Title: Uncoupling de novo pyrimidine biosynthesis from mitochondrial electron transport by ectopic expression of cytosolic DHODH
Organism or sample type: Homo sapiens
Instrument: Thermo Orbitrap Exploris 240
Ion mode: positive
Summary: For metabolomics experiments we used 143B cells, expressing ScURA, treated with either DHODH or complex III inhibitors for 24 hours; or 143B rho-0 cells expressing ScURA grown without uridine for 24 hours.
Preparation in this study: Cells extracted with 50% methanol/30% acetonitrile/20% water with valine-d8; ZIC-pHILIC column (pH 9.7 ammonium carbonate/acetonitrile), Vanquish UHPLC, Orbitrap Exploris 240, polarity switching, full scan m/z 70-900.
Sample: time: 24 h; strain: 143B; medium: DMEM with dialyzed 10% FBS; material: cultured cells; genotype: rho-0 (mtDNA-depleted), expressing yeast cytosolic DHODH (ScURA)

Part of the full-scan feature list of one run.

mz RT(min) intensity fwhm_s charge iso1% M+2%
171.113 0.54 1.6e6 16 - - -
239.139 0.57 1.5e6 7 - - -
239.139 0.70 1.5e6 10 - - -
100.076 0.79 2.9e6 9 - - -
100.076 0.88 2.8e6 3 - - -
100.076 0.92 2.8e6 3 - - -
100.076 0.99 2.8e6 4 - - -
766.560 1.06 1.2e6 4 - - -
838.560 1.07 1.6e6 4 1 39 27
436.342 1.09 3.6e6 11 - - -
766.539 1.09 2.7e6 14 1 50 -
750.544 1.09 1.8e6 18 - - -
674.463 1.09 1.5e6 9 1 40 -
748.529 1.09 1.5e6 14 1 56 -
792.555 1.09 1.2e6 17 1 57 -
784.586 1.10 1.6e7 16 1 47 -
806.570 1.10 1.0e7 13 1 46 -
810.601 1.10 9.5e6 16 1 55 -
768.590 1.10 8.1e6 17 1 48 -
680.480 1.10 7.4e6 12 1 51 14
834.601 1.10 5.6e6 13 1 47 -
663.454 1.10 5.3e6 11 1 38 -
836.617 1.10 4.3e6 15 1 54 -
792.590 1.10 4.2e6 13 1 47 -
692.559 1.10 3.7e6 17 1 47 -
780.554 1.10 3.0e6 15 1 60 -
536.165 1.10 3.0e6 7 1 39 27
724.528 1.10 2.7e6 19 1 47 -
818.606 1.10 1.4e6 12 - - -
149.023 1.10 1.3e6 12 - - -
516.426 1.10 1.2e6 11 1 45 -
552.197 1.10 1.2e6 9 1 55 33
760.585 1.12 1.1e8 17 1 47 13
732.554 1.12 6.9e7 16 1 44 10
758.570 1.12 4.4e7 15 1 46 -
391.284 1.12 3.1e7 14 1 27 3
787.604 1.12 2.6e7 17 1 28 -
706.539 1.12 2.4e7 17 1 43 11
808.586 1.12 1.7e7 14 1 56 -
782.570 1.12 1.5e7 15 1 51 -
746.606 1.12 1.4e7 19 1 49 13
718.575 1.12 1.1e7 18 1 46 -
746.571 1.12 1.0e7 18 - - -
730.538 1.12 8.0e6 14 1 50 11
703.575 1.12 7.7e6 19 1 42 8
704.523 1.12 7.2e6 16 1 45 -
744.590 1.12 6.6e6 17 1 54 -
772.586 1.12 6.5e6 14 1 44 -
832.585 1.12 6.3e6 13 1 48 -
84.510 1.12 5.5e6 17 - - -
610.184 1.12 5.3e6 11 1 60 39
678.507 1.12 4.4e6 13 1 39 -
756.554 1.12 4.2e6 13 1 49 13
744.555 1.12 3.6e6 17 - - -
81.395 1.12 3.5e6 13 - - -
718.540 1.12 3.2e6 16 1 51 -
87.400 1.12 2.7e6 15 - - -
766.575 1.12 2.7e6 13 1 43 -
84.621 1.12 2.5e6 6 - - -
716.559 1.12 2.4e6 16 1 57 -
720.555 1.12 2.3e6 18 - - -
84.286 1.12 2.2e6 14 - - -
692.523 1.12 1.6e6 15 1 53 -
797.626 1.12 1.6e6 12 - - -
675.544 1.12 1.5e6 19 - - -
81.507 1.12 1.5e6 14 - - -
769.559 1.12 1.4e6 19 1 74 -
742.575 1.12 1.3e6 17 - - -
720.591 1.12 1.2e6 19 - - -
804.554 1.12 1.2e6 13 1 50 -
87.512 1.12 1.2e6 16 - - -
794.606 1.13 5.7e6 16 1 58 -
770.607 1.13 2.8e6 16 1 67 -
754.538 1.13 1.3e6 14 1 55 -
798.602 1.13 1.2e6 15 1 37 -
800.617 1.15 1.3e6 18 - - -
786.601 1.16 5.5e7 17 - - -
734.568 1.16 6.4e6 15 1 58 16
747.574 1.16 5.0e6 17 1 25 -
812.617 1.16 3.7e6 17 1 46 -
774.602 1.16 3.3e6 17 1 47 -
772.621 1.16 3.0e6 17 1 52 14
796.622 1.16 2.9e6 16 - - -
701.559 1.16 2.4e6 20 1 44 -
84.621 1.16 2.4e6 6 - - -
690.544 1.16 1.7e6 16 - - -
745.558 1.16 1.7e6 15 - - -
664.528 1.16 1.3e6 13 - - -
768.556 1.18 3.2e6 19 - - -
814.633 1.18 2.2e6 19 1 64 -
732.589 1.18 1.6e6 17 1 42 -
838.632 1.18 1.3e6 17 - - -
820.622 1.21 1.4e6 18 - - -
460.294 1.23 1.4e6 18 1 22 -
470.348 1.23 1.3e6 15 - - -
279.159 1.24 1.2e6 25 - - -
311.185 1.29 1.5e6 11 - - -
298.274 1.30 2.9e6 19 - - -
414.285 1.35 2.7e6 18 1 26 -
404.207 1.35 1.6e6 16 1 26 -
387.180 1.35 1.6e6 17 - - -
221.117 1.35 1.5e6 20 - - -
296.258 1.37 4.9e6 18 1 20 -
522.356 1.37 2.9e6 20 - - -
294.206 1.37 2.8e6 19 - - -
280.264 1.38 3.7e6 19 1 20 -
335.106 1.41 6.3e6 7 1 16 4
496.340 1.41 3.9e6 17 1 26 -
160.043 1.41 2.2e6 9 1 9 -
158.154 1.41 2.1e6 11 1 11 -
341.196 1.41 1.7e6 20 1 20 -
192.138 1.43 4.7e6 11 1 11 -
207.159 1.43 2.2e6 9 1 12 46
282.279 1.43 1.9e6 19 1 20 -
176.071 1.43 1.4e6 7 - - -
434.340 1.43 1.2e6 18 1 25 -
226.180 1.44 1.7e7 7 1 15 -
244.191 1.44 1.5e7 7 1 14 -
301.212 1.44 1.3e6 7 - - -
524.371 1.47 1.2e6 21 1 29 -
212.165 1.51 9.2e6 6 1 13 -
230.175 1.51 6.2e6 6 1 12 -
182.154 1.52 4.1e6 7 1 12 -
343.296 1.52 3.0e6 8 1 17 -
347.254 1.52 2.4e6 7 1 21 -
172.133 1.52 2.2e6 6 1 11 -
344.228 1.52 2.0e6 6 1 18 -
300.290 1.52 1.5e6 27 1 23 -
239.149 1.54 1.3e7 3 1 14 -
300.202 1.54 4.4e6 5 1 12 8
350.269 1.54 2.0e6 5 1 25 -
283.175 1.54 1.9e6 5 - - -
165.112 1.54 1.2e6 4 - - -
195.123 1.55 1.1e7 4 1 8 14
198.149 1.55 5.3e6 4 1 12 -
256.176 1.55 4.9e6 4 1 11 9
239.139 1.55 4.4e6 5 1 11 -
216.159 1.55 2.6e6 4 - - -
170.118 1.55 2.6e6 5 - - -
184.133 1.55 1.9e6 4 - - -
188.128 1.55 1.6e6 5 - - -
211.144 1.55 1.4e6 3 - - -
273.181 1.55 1.4e6 4 - - -
480.344 1.55 1.3e6 4 - - -
314.181 1.55 1.3e6 4 - - -
253.128 1.55 1.3e6 3 - - -
244.154 1.55 1.2e6 5 - - -
225.160 1.57 1.2e6 12 - - -
114.091 1.58 5.4e6 3 - - -
104.071 1.60 4.9e6 21 - - -
190.107 1.60 4.0e6 17 1 9 -
311.197 1.60 1.2e6 7 1 13 -
194.085 1.62 3.3e6 22 1 8 5
307.187 1.62 2.2e6 7 1 13 -
114.091 1.63 1.8e7 4 - - -
171.113 1.63 5.4e6 21 1 10 -
206.139 1.65 5.1e6 14 1 11 -
220.118 1.66 2.9e7 9 1 10 1
212.095 1.66 1.6e7 23 1 0 5
242.100 1.66 1.7e6 9 1 11 -
151.097 1.66 1.6e6 18 - - -
114.091 1.68 2.1e7 10 1 6 -
213.098 1.69 1.3e6 23 - - -
100.076 1.79 3.0e6 60 - - -
234.077 1.80 2.0e6 34 - - -
220.118 2.03 5.1e6 8 1 10 1
100.076 2.24 2.9e6 5 - - -
100.076 2.43 3.6e6 4 - - -
100.076 2.50 3.8e6 9 1 6 -
206.139 2.53 1.6e7 4 1 10 1
332.331 2.53 1.4e7 8 1 25 2
239.139 2.53 7.6e6 4 1 12 -
326.378 2.53 4.8e6 6 1 21 2
306.181 2.53 4.0e6 4 - - -
226.180 2.53 2.4e6 4 1 13 -
350.269 2.53 2.2e6 4 1 21 -
198.149 2.53 1.7e6 3 - - -
360.363 2.53 1.6e6 5 1 28 -
355.064 2.53 1.2e6 4 - - -
298.097 2.55 1.4e7 4 1 12 4
170.118 2.55 4.9e6 4 - - -
123.055 2.55 3.5e6 4 - - -
139.050 2.55 3.4e6 3 - - -
188.128 2.55 2.6e6 4 - - -
215.139 2.55 2.4e6 4 1 10 -
174.112 2.55 2.4e6 4 1 9 -
69.045 2.55 2.3e6 4 - - -
229.155 2.55 2.3e6 4 - - -
210.079 2.55 2.2e6 4 - - -
140.082 2.55 2.1e6 4 - - -
167.093 2.55 2.1e6 4 - - -
219.134 2.55 2.0e6 4 1 7 -
155.082 2.55 2.0e6 3 - - -
114.091 2.55 1.8e6 8 1 6 -
209.102 2.55 1.8e6 3 - - -
354.145 2.55 1.5e6 4 1 19 -
480.344 2.55 1.4e6 4 1 24 -
456.126 2.55 1.2e6 3 - - -
253.128 2.55 1.2e6 4 - - -
118.086 2.57 4.9e6 5 1 5 -
168.066 2.57 3.2e6 4 1 9 -
271.165 2.57 1.9e6 5 1 14 -
85.076 2.57 1.8e6 7 - - -
142.086 2.60 4.7e6 5 1 7 -
160.097 2.60 3.7e6 5 1 8 -
104.071 2.61 2.2e6 11 - - -
221.121 2.70 5.8e6 6 - - -
150.112 2.70 1.8e6 7 - - -
232.154 2.74 2.6e6 11 1 13 -
171.113 2.74 1.6e6 15 - - -
304.300 2.75 1.7e7 34 - - -
221.121 2.77 1.1e7 4 1 3 -
100.076 2.77 3.1e6 20 - - -
202.107 2.80 2.7e6 7 1 9 -
150.112 2.80 1.9e6 9 1 7 -
220.118 2.81 1.4e8 12 1 10 1
242.100 2.81 1.7e7 12 1 10 1
305.303 2.81 4.0e6 34 - - -
461.211 2.81 2.1e6 10 1 17 4
171.113 2.81 1.7e6 7 - - -
184.097 2.81 1.2e6 6 1 13 -
104.071 2.84 2.7e6 14 - - -
305.125 2.91 7.0e6 16 1 15 1
104.071 2.97 2.2e6 3 - - -
100.076 3.08 3.0e6 19 - - -
307.186 3.09 4.8e6 19 1 13 1
171.113 3.28 1.7e6 11 - - -
100.076 3.34 2.9e6 5 - - -
104.071 3.39 2.5e6 7 - - -
120.081 3.45 2.8e6 5 - - -
194.085 3.52 1.8e6 6 - - -
171.113 3.55 1.8e6 11 - - -
104.071 3.56 2.5e6 25 - - -
194.085 3.56 2.2e6 15 - - -
120.081 3.58 1.4e7 17 - - -
212.095 3.59 1.2e7 20 1 0 -
274.176 3.59 1.9e6 18 1 14 -
166.086 3.62 1.0e8 15 1 10 -
121.084 3.62 1.3e6 14 1 6 -
100.076 3.64 3.1e6 17 - - -
100.076 3.69 3.0e6 9 - - -
175.108 3.72 1.6e6 20 1 8 -
228.098 3.76 1.3e6 20 1 11 -
219.098 3.78 5.3e6 13 - - -
132.102 3.78 4.5e6 7 - - -
132.102 3.86 8.1e6 5 - - -
104.071 3.89 3.0e6 7 - - -
88.076 3.89 1.4e6 12 1 4 -
86.096 3.90 2.0e6 7 - - -
132.102 3.97 2.3e7 7 - - -
86.096 3.98 4.5e6 5 - - -
130.050 4.00 2.0e6 13 - - -
219.097 4.03 1.4e7 13 - - -
85.076 4.03 1.8e6 5 - - -
241.079 4.07 8.0e6 24 1 9 1
130.050 4.07 2.0e6 7 1 6 -
219.097 4.09 1.5e7 5 1 9 1
100.076 4.10 3.2e6 21 - - -
293.171 4.14 2.4e6 28 1 12 -
86.096 4.15 1.4e7 5 1 5 -
212.095 4.17 1.1e7 21 - - -
133.105 4.18 5.6e6 36 1 3 -
194.085 4.20 2.1e6 21 - - -
204.123 4.20 1.5e6 21 - - -
132.102 4.21 7.7e7 6 1 0 -
86.096 4.21 1.4e7 4 - - -
171.113 4.23 2.0e6 42 - - -
212.095 4.24 1.2e7 18 - - -
132.102 4.28 7.0e7 17 1 0 -
162.076 4.29 1.3e6 16 1 7 -
85.076 4.32 1.4e6 4 - - -
130.159 4.34 1.2e6 20 1 9 -
100.076 4.35 3.1e6 6 - - -
100.076 4.40 3.0e6 20 - - -
104.071 4.48 2.3e6 13 - - -
212.095 4.52 1.3e7 4 - - -
194.085 4.52 2.1e6 15 - - -
86.096 4.54 1.7e7 9 - - -
132.102 4.56 7.5e7 8 - - -
212.095 4.59 1.2e7 5 - - -
86.096 4.62 1.6e7 12 1 6 -
150.058 4.62 3.7e6 7 - - -
251.124 4.63 1.9e6 28 1 10 3
100.076 4.71 2.8e6 3 - - -
194.085 4.71 2.1e6 8 - - -
171.113 4.71 2.1e6 34 - - -
104.071 4.73 2.4e6 8 - - -
133.032 4.74 1.7e6 6 - - -
100.076 4.79 3.0e6 10 - - -
104.071 4.79 2.6e6 5 - - -
104.053 4.79 1.3e6 7 1 5 6
194.085 4.82 2.1e6 17 - - -
151.062 4.82 1.4e6 8 - - -
104.053 4.85 1.5e6 7 - - -
150.058 4.87 2.7e7 13 1 6 5
133.032 4.87 2.9e6 14 1 5 6
104.071 4.88 2.4e6 4 - - -
100.076 4.91 2.9e6 5 - - -
104.071 4.96 2.8e6 9 - - -
100.076 4.99 2.9e6 6 - - -
139.050 4.99 1.9e6 22 1 8 -
205.097 5.01 5.0e6 5 - - -
194.085 5.05 1.4e6 5 - - -
205.097 5.08 1.1e7 5 - - -
188.071 5.08 1.1e7 7 - - -
104.071 5.10 2.9e6 5 - - -
100.076 5.10 2.9e6 12 - - -
188.071 5.15 1.4e7 4 - - -
194.085 5.15 1.5e6 6 - - -
205.097 5.16 1.4e7 7 1 13 1
234.077 5.16 2.7e6 187 - - -
189.074 5.19 1.7e6 17 1 5 2
194.085 5.19 1.4e6 11 - - -
173.092 5.19 1.3e6 9 - - -
104.071 5.27 3.1e6 4 - - -
173.092 5.27 1.5e6 7 1 8 -
118.086 5.32 2.3e6 6 - - -
118.086 5.36 4.6e6 3 - - -
193.118 5.39 2.6e6 5 - - -
72.081 5.39 2.0e6 5 - - -
194.085 5.39 1.5e6 4 - - -
126.137 5.41 2.3e6 6 - - -
118.086 5.43 1.3e7 4 - - -
72.081 5.49 1.1e7 7 - - -
297.181 5.49 1.4e6 35 1 16 -
126.136 5.50 1.2e7 5 1 3 -
104.071 5.50 3.5e6 8 - - -
194.085 5.52 2.7e6 7 - - -
72.081 5.55 1.2e7 5 - - -
212.095 5.57 1.7e7 58 1 0 -
193.118 5.57 9.4e6 16 1 8 -
80.131 5.57 5.2e6 6 - - -
119.090 5.57 3.6e6 9 1 2 -
118.086 5.60 6.4e7 9 1 5 -
194.085 5.61 2.9e6 11 - - -
171.113 5.61 2.7e6 75 - - -
126.136 5.63 3.5e7 4 1 5 1
72.081 5.63 1.7e7 7 1 4 -
118.086 5.66 6.1e7 6 1 0 -
126.136 5.66 3.6e7 7 1 0 1
116.071 5.66 3.5e6 5 - - -
190.107 5.66 1.3e6 33 1 11 -
116.071 5.71 9.5e6 3 - - -
80.131 5.71 7.8e6 10 - - -
240.096 5.71 1.3e6 25 1 9 -
104.071 5.72 3.7e6 18 - - -
212.095 5.74 1.5e7 7 - - -
190.107 5.74 1.5e6 16 - - -
194.085 5.75 2.4e6 23 - - -
116.071 5.77 3.1e7 4 - - -
70.065 5.77 1.8e6 5 - - -
100.076 5.78 3.1e6 37 - - -
85.076 5.78 1.3e6 5 - - -
70.065 5.81 3.6e6 3 - - -
116.071 5.83 7.4e7 5 - - -
116.071 5.88 1.1e8 6 - - -
70.065 5.89 6.4e6 7 - - -
117.074 5.92 6.4e6 8 1 2 -
116.071 5.97 9.9e7 7 - - -
70.065 5.97 6.4e6 9 1 4 -
90.091 6.00 2.4e6 13 1 4 -
327.159 6.00 2.1e6 12 1 13 5
212.095 6.06 2.3e7 10 - - -
182.081 6.08 3.1e6 4 - - -
122.081 6.09 2.6e6 3 1 14 -
327.192 6.09 1.5e6 7 1 20 -
165.055 6.09 1.2e6 4 - - -
212.095 6.11 2.8e7 5 - - -
245.186 6.11 9.5e6 17 1 13 1
241.118 6.11 2.8e6 7 1 11 -
171.113 6.11 2.6e6 14 - - -
273.181 6.11 1.9e6 8 1 14 -
199.071 6.11 1.6e6 11 1 10 -
126.137 6.11 1.5e6 6 - - -
239.139 6.11 1.5e6 71 1 11 -
100.076 6.12 2.8e6 4 - - -
104.071 6.14 3.2e6 5 - - -
183.085 6.14 1.6e6 5 - - -
100.076 6.22 2.8e6 11 - - -
212.095 6.23 2.9e7 6 - - -
179.041 6.28 1.2e6 6 - - -
212.095 6.29 3.7e7 4 1 0 -
104.071 6.29 8.8e6 14 1 4 -
123.084 6.29 7.8e6 6 - - -
165.055 6.29 4.9e6 11 - - -
122.081 6.31 1.8e8 7 1 4 1
333.169 6.31 6.8e6 11 1 11 5
162.112 6.31 2.8e6 12 1 8 -
194.085 6.31 2.5e6 37 - - -
190.107 6.31 1.3e6 18 - - -
237.108 6.32 2.8e6 7 1 8 -
183.084 6.34 3.2e6 12 1 11 -
171.113 6.34 2.0e6 8 - - -
271.129 6.36 1.6e6 8 1 13 -
122.081 6.39 1.7e8 7 1 0 -
182.081 6.39 3.6e7 16 1 11 1
212.095 6.39 3.2e7 6 1 8 5
165.055 6.39 6.7e6 6 1 10 -
136.076 6.40 1.7e6 19 1 11 -
177.043 6.43 2.5e6 12 - - -
